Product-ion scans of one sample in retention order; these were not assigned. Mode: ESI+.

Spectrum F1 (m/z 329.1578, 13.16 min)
329.156 (100)
263.891 (8)
290.998 (7)
327.186 (7)
283.915 (6)
327.236 (6)
201.128 (5)
281.895 (5)
287.902 (5)
253.911 (5)

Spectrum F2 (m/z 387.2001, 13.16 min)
387.199 (100)
385.255 (49)
341.189 (13)
341.308 (8)
257.211 (8)
385.195 (7)
319.233 (7)
321.232 (6)
316.115 (6)
322.320 (6)

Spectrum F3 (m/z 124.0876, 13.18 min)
124.087 (100)
83.061 (2)

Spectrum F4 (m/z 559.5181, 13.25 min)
559.519 (100)
515.317 (6)
457.277 (3)
556.422 (3)
516.333 (3)
557.395 (3)
557.550 (2)
279.320 (2)
284.158 (2)
513.368 (2)

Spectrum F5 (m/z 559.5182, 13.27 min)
559.521 (100)
557.360 (3)
448.653 (3)
357.198 (3)
557.432 (3)
164.107 (2)
443.008 (2)
133.976 (2)
530.325 (2)
140.038 (2)

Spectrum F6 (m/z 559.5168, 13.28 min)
559.517 (100)
557.875 (3)
556.386 (3)
557.388 (3)
495.333 (2)
276.151 (2)
314.279 (2)
283.154 (2)
313.202 (2)
552.611 (2)

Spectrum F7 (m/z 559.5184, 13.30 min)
559.519 (100)
557.373 (3)
515.318 (3)
513.378 (2)
297.189 (2)
457.277 (2)
230.053 (2)
87.043 (2)
476.511 (2)
339.938 (1)

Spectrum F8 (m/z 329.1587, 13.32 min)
329.159 (100)
283.147 (18)
90.976 (15)
327.396 (14)
313.080 (9)
286.917 (8)
235.893 (7)
327.257 (7)
215.143 (7)
258.889 (7)

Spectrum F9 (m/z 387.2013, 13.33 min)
387.196 (100)
385.253 (38)
341.193 (14)
283.146 (13)
350.176 (12)
384.709 (9)
191.912 (9)
385.294 (9)
273.174 (7)
340.207 (6)

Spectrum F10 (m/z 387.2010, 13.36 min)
387.202 (100)
385.256 (48)
385.293 (28)
341.190 (9)
287.030 (8)
80.947 (6)
344.263 (6)
218.917 (6)
343.991 (6)
342.209 (5)

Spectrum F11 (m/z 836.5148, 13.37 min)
836.522 (100)
184.074 (28)
167.981 (11)
487.223 (11)
832.581 (9)
443.247 (8)
834.595 (7)
552.243 (5)
833.578 (5)
508.295 (5)

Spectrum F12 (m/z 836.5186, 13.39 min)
836.518 (100)
184.075 (26)
832.583 (14)
167.980 (12)
833.582 (12)
552.248 (7)
465.234 (7)
146.981 (6)
373.211 (6)
834.582 (5)

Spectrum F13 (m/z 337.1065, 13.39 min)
337.107 (100)
335.217 (55)
154.019 (17)
107.968 (12)
138.979 (8)
335.169 (8)
167.918 (7)
210.963 (7)
209.158 (7)
332.972 (4)

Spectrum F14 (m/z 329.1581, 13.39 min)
329.160 (100)
304.132 (13)
179.151 (13)
233.908 (13)
90.980 (12)
288.837 (11)
327.149 (11)
327.173 (10)
187.875 (10)
306.883 (9)

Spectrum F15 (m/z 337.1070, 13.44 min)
337.107 (100)
335.097 (6)
151.048 (6)
181.049 (6)
335.158 (5)
151.094 (4)
266.988 (4)
290.247 (4)
135.013 (4)
304.304 (4)

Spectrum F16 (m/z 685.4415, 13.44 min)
685.438 (100)
81.032 (8)
665.460 (8)
682.411 (6)
131.110 (5)
597.966 (5)
157.125 (5)
596.333 (4)
609.382 (4)
314.176 (4)

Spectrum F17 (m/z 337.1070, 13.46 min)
335.219 (100)
128.106 (40)
334.393 (25)
197.117 (24)
335.322 (23)
112.896 (23)
247.205 (22)
175.134 (21)
190.901 (20)
97.100 (17)

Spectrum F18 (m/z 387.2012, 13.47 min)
387.200 (100)
385.254 (50)
341.196 (21)
385.294 (20)
80.947 (12)
380.918 (6)
299.104 (6)
385.195 (5)
256.185 (5)
164.074 (5)

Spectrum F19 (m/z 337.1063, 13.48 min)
337.106 (100)
160.945 (10)
149.896 (9)
190.911 (9)
335.227 (8)
152.919 (8)
335.181 (8)
225.121 (7)
319.290 (7)
80.947 (6)

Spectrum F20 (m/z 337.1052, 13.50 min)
337.107 (100)
335.223 (32)
261.151 (9)
189.057 (7)
294.311 (7)
335.307 (7)
198.981 (6)
241.050 (5)
296.986 (5)
319.229 (5)

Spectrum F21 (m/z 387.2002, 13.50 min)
387.201 (100)
385.259 (48)
385.294 (38)
385.198 (11)
343.190 (9)
217.042 (9)
342.278 (9)
218.923 (8)
225.017 (7)
248.989 (6)

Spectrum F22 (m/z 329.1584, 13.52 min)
329.161 (100)
263.890 (28)
283.136 (13)
207.128 (11)
141.117 (9)
196.866 (9)
222.874 (9)
235.899 (9)
327.256 (8)
80.950 (8)

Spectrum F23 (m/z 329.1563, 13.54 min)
329.161 (100)
90.977 (19)
327.214 (14)
80.945 (13)
263.895 (10)
234.907 (8)
265.889 (8)
260.952 (8)
158.968 (7)
135.002 (6)

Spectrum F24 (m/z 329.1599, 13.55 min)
329.158 (100)
263.891 (21)
262.895 (11)
232.861 (8)
281.861 (8)
306.915 (7)
105.034 (7)
116.970 (7)
262.864 (7)
118.964 (6)

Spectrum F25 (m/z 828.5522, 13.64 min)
828.544 (100)
645.486 (47)
769.479 (44)
184.074 (23)
646.491 (18)
146.984 (16)
770.483 (13)
771.495 (7)
441.243 (6)
623.506 (6)

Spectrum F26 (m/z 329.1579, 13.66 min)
329.160 (100)
80.945 (9)
287.306 (9)
128.109 (8)
288.902 (8)
158.963 (7)
265.886 (7)
293.216 (7)
240.871 (7)
311.236 (7)

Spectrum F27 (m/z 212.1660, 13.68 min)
130.088 (100)
212.163 (60)
100.113 (12)
170.193 (11)
163.990 (10)

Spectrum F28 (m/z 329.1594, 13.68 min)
329.163 (100)
283.154 (22)
217.893 (12)
159.962 (10)
231.934 (8)
289.152 (8)
231.128 (7)
258.885 (7)
307.973 (7)
124.090 (7)

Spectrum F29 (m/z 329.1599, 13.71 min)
329.158 (100)
327.154 (24)
263.892 (18)
283.154 (13)
286.328 (13)
158.966 (12)
90.976 (12)
240.873 (10)
95.051 (9)
284.155 (9)

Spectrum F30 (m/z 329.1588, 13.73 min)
329.160 (100)
158.965 (24)
281.904 (16)
231.064 (11)
323.987 (11)
262.900 (8)
287.130 (8)
327.163 (8)
160.967 (7)
304.167 (7)

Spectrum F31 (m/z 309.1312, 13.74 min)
309.128 (100)
307.148 (19)
156.184 (13)
83.084 (10)
138.905 (8)
82.947 (7)
270.274 (7)
307.186 (7)
307.223 (6)

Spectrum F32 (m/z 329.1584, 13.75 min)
329.158 (100)
283.153 (26)
234.904 (20)
90.976 (17)
197.026 (14)
139.037 (13)
158.965 (11)
281.966 (11)
263.896 (10)
248.878 (9)

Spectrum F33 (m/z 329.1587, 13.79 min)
329.154 (100)
287.000 (16)
327.227 (16)
283.155 (15)
80.025 (12)
165.088 (11)
281.891 (10)
220.115 (10)
262.899 (10)
240.882 (9)

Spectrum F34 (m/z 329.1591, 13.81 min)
329.158 (100)
281.901 (11)
283.905 (10)
158.967 (8)
311.142 (8)
248.893 (7)
274.266 (7)
90.976 (7)
235.890 (6)
327.381 (6)

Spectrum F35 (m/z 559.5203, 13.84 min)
559.518 (100)
399.226 (3)
557.329 (3)
87.045 (3)
283.278 (3)
206.139 (2)
557.037 (2)
207.148 (2)
556.416 (2)
556.314 (2)

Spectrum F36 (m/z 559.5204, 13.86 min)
559.519 (100)
516.333 (3)
501.277 (3)
251.133 (3)
503.699 (3)
515.302 (3)
557.302 (3)
457.295 (3)
261.150 (3)
256.159 (2)

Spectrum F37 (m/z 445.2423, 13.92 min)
445.241 (100)
399.235 (19)
443.305 (14)
353.229 (7)
443.214 (7)
373.216 (4)
295.197 (4)
321.311 (4)
192.960 (3)
402.246 (2)

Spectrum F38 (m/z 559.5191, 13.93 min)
559.520 (100)
556.372 (5)
515.325 (4)
556.575 (3)
557.384 (3)
555.919 (2)
556.890 (2)
203.122 (2)
414.314 (2)
197.118 (2)

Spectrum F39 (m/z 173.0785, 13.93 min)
173.079 (100)
87.039 (12)
133.930 (10)
148.089 (8)
131.038 (7)
129.109 (7)

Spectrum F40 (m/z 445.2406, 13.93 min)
445.243 (100)
443.330 (13)
443.292 (9)
262.863 (7)
441.447 (7)
399.229 (6)
443.262 (6)
241.088 (5)
179.072 (5)
377.149 (5)

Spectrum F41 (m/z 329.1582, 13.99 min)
329.157 (100)
135.004 (20)
263.895 (14)
283.132 (11)
245.881 (11)
118.968 (8)
81.071 (7)
252.910 (7)
281.906 (7)
277.220 (6)

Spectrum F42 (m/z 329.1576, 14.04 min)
329.158 (100)
158.963 (19)
135.001 (15)
235.893 (11)
190.976 (10)
76.057 (10)
327.205 (8)
281.898 (7)
283.151 (7)
285.909 (7)

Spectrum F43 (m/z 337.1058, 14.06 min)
337.106 (100)
335.230 (12)
289.121 (10)
148.113 (8)
291.265 (8)
270.975 (8)
194.118 (8)
206.888 (8)
295.157 (7)
205.086 (6)

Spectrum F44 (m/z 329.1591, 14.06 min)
329.159 (100)
218.182 (11)
290.163 (10)
158.964 (10)
281.869 (9)
188.849 (9)
281.900 (8)
149.060 (8)
240.270 (8)
301.159 (6)

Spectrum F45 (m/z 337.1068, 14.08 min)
337.103 (100)
335.219 (14)
235.125 (10)
125.021 (8)
110.071 (7)
250.924 (6)
270.986 (6)
335.121 (6)
310.130 (5)
141.152 (5)

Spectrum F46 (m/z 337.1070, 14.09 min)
337.107 (100)
335.215 (17)
135.006 (14)
239.186 (8)
190.906 (8)
166.940 (7)
319.269 (7)
317.110 (6)
271.981 (6)
270.972 (6)

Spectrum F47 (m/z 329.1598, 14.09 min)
329.157 (100)
327.183 (15)
149.059 (7)
90.980 (6)
208.949 (6)
283.156 (6)
171.842 (6)
240.879 (6)
291.192 (5)
132.987 (5)

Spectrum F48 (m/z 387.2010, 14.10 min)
387.200 (100)
385.259 (47)
341.202 (14)
216.922 (7)
135.004 (7)
283.151 (6)
97.104 (6)
304.989 (6)
385.218 (6)
152.980 (5)

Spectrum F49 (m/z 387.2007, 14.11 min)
387.200 (100)
385.251 (37)
385.296 (30)
272.055 (5)
345.061 (5)
385.178 (4)
259.089 (4)
343.195 (4)
97.098 (4)
218.921 (4)

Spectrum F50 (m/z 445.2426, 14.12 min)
445.241 (100)
443.302 (24)
400.243 (14)
443.337 (13)
399.244 (12)
425.314 (10)
157.977 (10)
254.068 (8)
83.085 (7)
203.006 (7)

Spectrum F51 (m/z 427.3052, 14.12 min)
427.305 (100)
218.911 (9)
187.114 (8)
258.895 (8)
226.951 (7)
425.217 (7)
425.285 (7)
402.968 (6)
383.253 (6)
230.077 (6)

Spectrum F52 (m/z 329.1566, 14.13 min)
329.154 (100)
158.968 (12)
90.978 (11)
272.222 (8)
285.141 (8)
118.967 (7)
327.126 (7)
291.774 (7)
293.213 (6)
204.991 (6)

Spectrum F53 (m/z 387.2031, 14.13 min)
387.203 (100)
385.256 (46)
341.193 (18)
385.010 (6)
132.992 (6)
283.140 (5)
344.226 (5)
385.173 (5)
183.027 (5)
101.067 (4)

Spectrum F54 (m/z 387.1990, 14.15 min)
387.202 (100)
385.259 (58)
341.194 (16)
163.001 (8)
260.986 (7)
311.074 (7)
216.927 (6)
379.961 (6)
151.148 (6)
90.980 (5)

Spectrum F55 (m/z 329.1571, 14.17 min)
329.160 (100)
158.962 (21)
90.976 (14)
327.210 (11)
159.975 (10)
149.093 (10)
263.887 (9)
240.853 (8)
304.921 (8)
233.911 (8)

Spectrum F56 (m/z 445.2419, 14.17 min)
445.241 (100)
443.291 (14)
90.976 (10)
382.103 (8)
138.062 (7)
399.226 (7)
209.879 (6)
443.335 (6)
155.106 (6)
193.000 (6)

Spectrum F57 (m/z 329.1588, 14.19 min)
329.159 (100)
90.978 (26)
283.149 (23)
135.006 (17)
252.249 (12)
249.902 (11)
306.990 (10)
159.969 (10)
269.303 (9)
327.164 (9)

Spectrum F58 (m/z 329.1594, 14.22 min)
329.155 (100)
283.153 (17)
233.939 (10)
117.959 (10)
160.045 (9)
160.965 (9)
90.973 (8)
158.967 (8)
307.907 (8)
135.004 (7)

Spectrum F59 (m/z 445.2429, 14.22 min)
445.243 (100)
443.339 (14)
399.230 (12)
422.308 (6)
440.000 (6)
443.291 (6)
312.045 (6)
347.247 (6)
101.073 (5)
341.212 (5)

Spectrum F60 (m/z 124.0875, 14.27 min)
124.088 (100)
107.062 (2)

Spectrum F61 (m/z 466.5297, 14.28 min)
466.537 (100)
428.987 (3)
227.165 (2)
443.837 (2)
448.650 (2)
85.104 (2)
299.957 (2)
223.006 (2)
449.484 (2)
239.151 (2)

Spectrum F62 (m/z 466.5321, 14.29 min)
466.535 (100)
464.428 (4)
423.262 (3)
345.935 (2)
270.286 (2)
200.201 (2)
89.059 (2)
239.139 (2)
306.173 (2)
464.992 (2)

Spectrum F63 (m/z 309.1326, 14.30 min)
309.130 (100)
165.162 (16)
91.056 (15)
229.083 (15)
139.151 (14)
194.086 (14)
269.146 (14)
219.109 (11)
238.887 (11)
235.129 (7)

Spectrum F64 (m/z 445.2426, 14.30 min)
445.244 (100)
443.299 (15)
342.200 (8)
399.234 (8)
428.292 (7)
437.310 (7)
443.245 (7)
209.032 (7)
442.295 (7)
256.972 (6)

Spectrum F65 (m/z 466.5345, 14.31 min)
466.534 (100)
448.495 (3)
452.344 (3)
133.087 (3)
85.095 (2)
370.022 (2)
242.251 (2)
464.230 (2)
443.237 (2)
115.965 (2)

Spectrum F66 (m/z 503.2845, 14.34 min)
503.282 (100)
501.331 (38)
457.273 (14)
158.162 (10)
417.243 (10)
399.228 (8)
500.488 (8)
146.997 (7)
141.996 (7)
460.213 (7)

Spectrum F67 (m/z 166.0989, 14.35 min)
166.098 (100)
148.087 (12)
124.072 (8)
124.087 (8)
80.946 (5)

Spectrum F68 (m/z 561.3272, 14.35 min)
559.519 (100)
561.329 (45)
559.375 (37)
310.311 (7)
109.101 (5)
299.325 (5)
515.317 (3)
158.962 (3)

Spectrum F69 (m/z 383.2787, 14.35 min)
383.277 (100)
338.344 (10)
87.042 (9)
196.111 (9)
197.932 (9)
152.083 (8)
337.215 (7)
261.167 (7)
283.154 (6)
381.254 (6)

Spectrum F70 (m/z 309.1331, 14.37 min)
309.128 (100)
80.950 (21)
82.940 (13)
150.096 (13)
228.164 (12)
270.276 (12)
307.190 (12)
135.077 (11)
268.306 (11)
307.151 (11)

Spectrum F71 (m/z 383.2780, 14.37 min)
383.278 (100)
341.190 (11)
82.945 (9)
216.929 (9)
338.237 (9)
207.065 (7)
338.342 (6)
162.136 (5)
307.190 (5)
325.084 (5)

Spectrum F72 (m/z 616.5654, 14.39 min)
616.567 (100)
614.419 (6)
573.365 (5)
264.268 (5)
613.570 (4)
168.079 (4)
613.418 (4)
614.553 (3)
528.354 (3)
606.906 (3)

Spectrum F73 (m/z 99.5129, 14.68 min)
97.010 (100)
88.004 (25)
90.090 (7)

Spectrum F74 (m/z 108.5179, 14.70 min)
106.015 (100)
98.014 (88)
97.013 (65)
87.003 (54)
100.011 (29)
85.945 (19)
100.025 (17)
88.004 (15)
86.008 (15)
96.010 (14)

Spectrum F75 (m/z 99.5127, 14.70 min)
97.010 (100)
88.004 (44)
98.006 (10)
96.012 (10)
87.005 (5)
90.948 (4)

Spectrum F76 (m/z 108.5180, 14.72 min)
87.004 (100)
96.010 (79)
98.014 (58)
97.011 (29)
107.018 (12)
99.015 (10)
86.006 (9)
104.018 (5)
80.938 (4)
100.015 (4)

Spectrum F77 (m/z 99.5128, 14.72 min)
97.010 (100)
96.009 (40)
88.004 (35)
87.005 (35)
98.008 (28)
89.003 (9)
77.999 (7)
83.998 (3)
79.017 (3)

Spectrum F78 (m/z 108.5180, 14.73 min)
96.010 (100)
87.004 (52)
98.014 (36)
95.013 (17)
97.010 (16)
86.007 (12)
105.015 (11)
104.017 (5)
99.014 (5)
96.065 (4)

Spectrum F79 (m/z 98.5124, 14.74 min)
87.004 (100)
96.010 (74)
97.009 (52)
88.004 (13)
90.947 (7)
76.921 (7)
86.007 (7)
95.005 (6)
89.002 (6)
90.011 (6)

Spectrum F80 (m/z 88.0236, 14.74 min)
86.007 (100)
77.998 (64)
86.504 (21)

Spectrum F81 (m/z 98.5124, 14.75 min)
96.010 (100)
87.004 (74)
97.009 (21)
77.999 (11)
86.007 (8)
90.949 (8)
88.007 (5)
94.912 (4)
87.109 (4)
78.998 (4)

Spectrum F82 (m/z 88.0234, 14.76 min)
86.007 (100)
88.025 (37)

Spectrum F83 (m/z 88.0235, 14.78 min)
86.007 (100)
77.994 (38)
83.000 (20)
74.935 (12)
76.999 (10)

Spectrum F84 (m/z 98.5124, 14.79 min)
96.010 (100)
87.004 (65)
97.010 (7)
95.012 (7)
86.006 (5)
77.998 (4)
90.948 (3)

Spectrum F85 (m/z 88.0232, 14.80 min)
86.006 (100)
78.000 (61)
85.006 (12)
76.935 (12)

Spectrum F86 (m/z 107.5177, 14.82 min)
86.006 (100)
87.004 (64)
95.011 (50)
104.016 (34)
96.008 (25)
86.070 (23)
94.996 (21)
100.990 (18)
95.974 (18)
86.988 (16)

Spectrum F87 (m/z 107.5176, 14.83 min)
86.007 (100)
98.015 (50)
87.003 (44)
104.020 (39)
96.008 (33)
99.014 (27)
90.904 (24)
97.028 (19)
105.016 (18)
100.976 (17)

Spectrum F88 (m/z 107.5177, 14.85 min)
87.004 (100)
95.012 (50)
86.006 (43)
104.016 (20)
91.011 (16)
104.036 (16)
93.020 (14)
96.006 (14)
99.014 (13)
99.988 (11)

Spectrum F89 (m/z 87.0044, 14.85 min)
87.006 (100)
77.996 (71)

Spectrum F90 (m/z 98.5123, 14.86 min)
96.009 (100)
87.005 (100)
86.007 (8)
90.948 (7)
97.009 (5)
95.013 (4)

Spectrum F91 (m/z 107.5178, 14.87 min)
95.011 (100)
86.006 (74)
87.004 (60)
96.009 (54)
88.953 (18)
98.010 (16)
99.016 (15)
97.015 (14)
97.957 (13)
102.031 (12)

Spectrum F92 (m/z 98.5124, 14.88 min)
96.010 (100)
87.004 (64)
95.012 (8)
90.947 (6)
97.011 (5)
77.999 (3)

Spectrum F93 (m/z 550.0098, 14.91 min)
526.993 (100)
527.500 (21)
538.501 (12)
133.972 (12)
527.997 (12)
115.960 (11)
536.998 (8)
525.992 (7)
321.933 (3)
202.964 (3)

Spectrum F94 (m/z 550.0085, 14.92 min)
526.995 (100)
115.961 (30)
527.495 (23)
133.972 (22)
527.994 (14)
537.993 (13)
538.498 (13)
525.999 (11)
537.002 (6)
151.980 (6)

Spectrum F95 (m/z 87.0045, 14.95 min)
87.004 (100)
77.971 (6)
77.931 (3)
84.948 (2)

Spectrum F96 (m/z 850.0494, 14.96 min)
808.000 (100)
850.049 (84)
675.981 (30)
543.967 (17)
809.004 (16)
319.934 (13)
563.963 (13)
655.966 (12)
299.922 (12)
523.954 (12)

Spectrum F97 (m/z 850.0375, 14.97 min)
807.998 (100)
850.043 (92)
675.983 (25)
543.967 (14)
245.940 (9)
809.001 (9)
431.958 (8)
523.943 (8)
451.949 (7)
299.930 (7)

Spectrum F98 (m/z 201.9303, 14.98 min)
176.974 (100)
128.951 (94)
114.972 (66)
158.960 (51)
135.949 (51)
146.963 (37)
153.958 (29)
108.960 (13)
157.986 (13)
100.941 (12)

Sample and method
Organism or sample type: Mus musculus
Instrument: maXis
Run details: treatment: poly I:C, no Streptococcus; material: brain
Project: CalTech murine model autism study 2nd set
